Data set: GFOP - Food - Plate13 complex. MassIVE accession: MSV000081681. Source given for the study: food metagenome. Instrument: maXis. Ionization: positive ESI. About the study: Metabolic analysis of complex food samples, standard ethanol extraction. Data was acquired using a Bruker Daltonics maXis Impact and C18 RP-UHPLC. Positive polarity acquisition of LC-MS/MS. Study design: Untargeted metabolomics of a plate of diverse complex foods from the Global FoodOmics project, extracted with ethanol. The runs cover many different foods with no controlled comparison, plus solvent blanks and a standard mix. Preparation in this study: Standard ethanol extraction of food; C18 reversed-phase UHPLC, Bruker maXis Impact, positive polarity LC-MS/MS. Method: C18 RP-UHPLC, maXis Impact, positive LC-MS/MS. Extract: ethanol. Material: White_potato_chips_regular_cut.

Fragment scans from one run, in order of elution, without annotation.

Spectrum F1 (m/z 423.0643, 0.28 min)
+++ (30-100%): 203.052,365.105 | ++ (10-30%): 185.042,366.110 | + (0-10%): 204.055,367.113

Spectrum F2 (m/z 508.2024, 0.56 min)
+++ (30-100%): 120.081,166.086 | ++ (10-30%): 121.084,167.092 | + (0-10%): 131.048,149.059,150.063

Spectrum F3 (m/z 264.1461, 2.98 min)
+++ (30-100%): 135.044,163.039 | ++ (10-30%): 112.112,117.033,120.082,145.029,164.042,220.096 | + (0-10%): 84.082,116.073,123.045,129.135,136.047,145.077,146.032,165.054,220.067,222.113

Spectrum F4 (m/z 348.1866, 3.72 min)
+++ (30-100%): 123.044,222.112 | ++ (10-30%): 165.054,293.186 | + (0-10%): 112.112,124.047,129.139,137.059,223.116,294.189

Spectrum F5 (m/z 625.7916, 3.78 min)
+++ (30-100%): 622.028,623.031 | ++ (10-30%): 540.006,624.034 | + (0-10%): 145.050,393.968,415.975,455.991,475.993,477.991,478.982,535.761,536.264,541.008,558.018,559.021,592.383,616.789,617.292,617.790

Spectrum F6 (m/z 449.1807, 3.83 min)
+++ (30-100%): 287.056,287.124 | ++ (10-30%): 288.056,297.077,327.087 | + (0-10%): 323.094,324.090,351.080,381.099,393.092,430.341,449.181

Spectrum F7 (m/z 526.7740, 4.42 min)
+++ (30-100%): 398.341,526.774 | ++ (10-30%): 302.148,399.349 | + (0-10%): 86.098,147.067,205.098,213.145,303.150,336.118,453.746,454.245

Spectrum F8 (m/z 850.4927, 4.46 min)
+++ (30-100%): 850.496 | ++ (10-30%): 848.478

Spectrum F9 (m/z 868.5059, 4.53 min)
+++ (30-100%): 868.506 | + (0-10%): 866.491

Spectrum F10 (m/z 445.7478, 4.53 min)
+++ (30-100%): 398.342,399.345,445.748 | + (0-10%): 85.029,129.054,400.349

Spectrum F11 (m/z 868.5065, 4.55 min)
+++ (30-100%): 868.506 | + (0-10%): 868.901

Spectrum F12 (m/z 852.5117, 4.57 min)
+++ (30-100%): 852.512 | + (0-10%): 850.496

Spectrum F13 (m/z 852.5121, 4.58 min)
+++ (30-100%): 852.513 | + (0-10%): 852.902,853.002

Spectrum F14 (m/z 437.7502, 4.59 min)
+++ (30-100%): 398.342,399.345 | ++ (10-30%): 437.750 | + (0-10%): 71.050,85.029,98.097,111.042,129.055,147.067,237.030,239.093,317.684,400.348

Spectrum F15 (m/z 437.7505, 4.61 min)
+++ (30-100%): 398.342 | ++ (10-30%): 85.029,129.054,399.349,437.751 | + (0-10%): 71.052,98.098,111.044,147.068,317.681,380.330,400.349

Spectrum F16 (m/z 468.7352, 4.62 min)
+++ (30-100%): 398.342 | ++ (10-30%): 98.984,209.020,237.029,317.683,399.345 | + (0-10%): 85.027,111.044,151.011,152.996,164.994,203.029,227.033,308.679,309.683,400.346

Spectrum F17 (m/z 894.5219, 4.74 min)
+++ (30-100%): 894.522 | + (0-10%): 892.506

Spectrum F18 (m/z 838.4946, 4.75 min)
+++ (30-100%): 838.493 | + (0-10%): 216.123

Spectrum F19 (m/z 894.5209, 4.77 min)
+++ (30-100%): 894.522

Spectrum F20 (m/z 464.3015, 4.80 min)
+++ (30-100%): 216.174 | ++ (10-30%): 160.113,217.180,234.185 | + (0-10%): 161.118,174.128,235.190,301.104

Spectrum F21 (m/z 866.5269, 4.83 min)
+++ (30-100%): 866.527 | + (0-10%): 864.518

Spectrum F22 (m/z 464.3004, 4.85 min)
+++ (30-100%): 216.175 | ++ (10-30%): 217.178,234.186 | + (0-10%): 160.112,174.127,235.187,464.303

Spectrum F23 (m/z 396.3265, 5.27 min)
+++ (30-100%): 396.326 | + (0-10%): 396.261

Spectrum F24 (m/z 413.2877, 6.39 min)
+++ (30-100%): 413.287 | ++ (10-30%): 119.085 | + (0-10%): 120.087,411.266

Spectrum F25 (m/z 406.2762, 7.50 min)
+++ (30-100%): 342.278,406.276 | + (0-10%): 108.043,122.053,136.074,164.105,192.138,225.046,232.168,273.208,286.219,299.059,315.252,343.281,391.254,392.259

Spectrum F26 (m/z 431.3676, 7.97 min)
+++ (30-100%): 322.310 | ++ (10-30%): 105.036,323.314 | + (0-10%): 122.063,324.315,386.308,429.322

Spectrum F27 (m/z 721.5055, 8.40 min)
+++ (30-100%): 184.073,721.508 | + (0-10%): 133.091

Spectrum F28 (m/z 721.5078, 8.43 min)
+++ (30-100%): 184.074,721.508 | + (0-10%): 89.062,365.105

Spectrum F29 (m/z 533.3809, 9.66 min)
+++ (30-100%): 533.381 | ++ (10-30%): 195.098 | + (0-10%): 203.051,229.149,339.292,365.100

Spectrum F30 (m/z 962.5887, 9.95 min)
+++ (30-100%): 962.589 | + (0-10%): 336.259,681.345,683.359,684.368,736.536,737.523,800.531,801.523

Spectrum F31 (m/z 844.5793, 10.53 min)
+++ (30-100%): 844.581 | ++ (10-30%): 659.598 | + (0-10%): 117.092,184.076,186.126,284.817,365.103,505.328,563.384,621.414,660.604,675.516,679.456

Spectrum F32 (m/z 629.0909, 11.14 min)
+++ (30-100%): 629.096 | + (0-10%): 409.272,505.350,621.415

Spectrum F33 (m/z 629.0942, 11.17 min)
+++ (30-100%): 629.095 | + (0-10%): 409.274,438.290,438.789,447.288

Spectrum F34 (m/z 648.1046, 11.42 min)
+++ (30-100%): 648.103 | + (0-10%): 313.200,351.229,365.107,380.245,389.254,409.267,423.272,438.287,447.292,554.380,563.371,621.415

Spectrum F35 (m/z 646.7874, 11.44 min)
+++ (30-100%): 117.090,365.103,389.254,409.269,438.287,447.290,467.310,475.295,496.329,533.338,554.368,621.421,632.755

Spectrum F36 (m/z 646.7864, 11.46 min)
+++ (30-100%): 365.106,380.246,380.747,409.266,438.278,447.294,496.325,525.350,583.387,621.403,632.095

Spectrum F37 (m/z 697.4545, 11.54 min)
+++ (30-100%): 639.495,640.499 | ++ (10-30%): 80.948 | + (0-10%): 82.946,365.111,640.420,641.493

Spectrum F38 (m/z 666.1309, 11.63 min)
+++ (30-100%): 365.107,417.247,475.281,651.434,651.769,652.115,652.428

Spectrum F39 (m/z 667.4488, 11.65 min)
+++ (30-100%): 667.451 | + (0-10%): 87.043,229.138,365.098,380.248,389.255,409.271,417.245,438.281,447.289,452.288,467.299,533.336,563.376,649.415,651.424,651.780

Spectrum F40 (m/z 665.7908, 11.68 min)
+++ (30-100%): 389.243,409.269,438.287,447.294,452.289,505.335,563.376,621.409,651.765,663.456
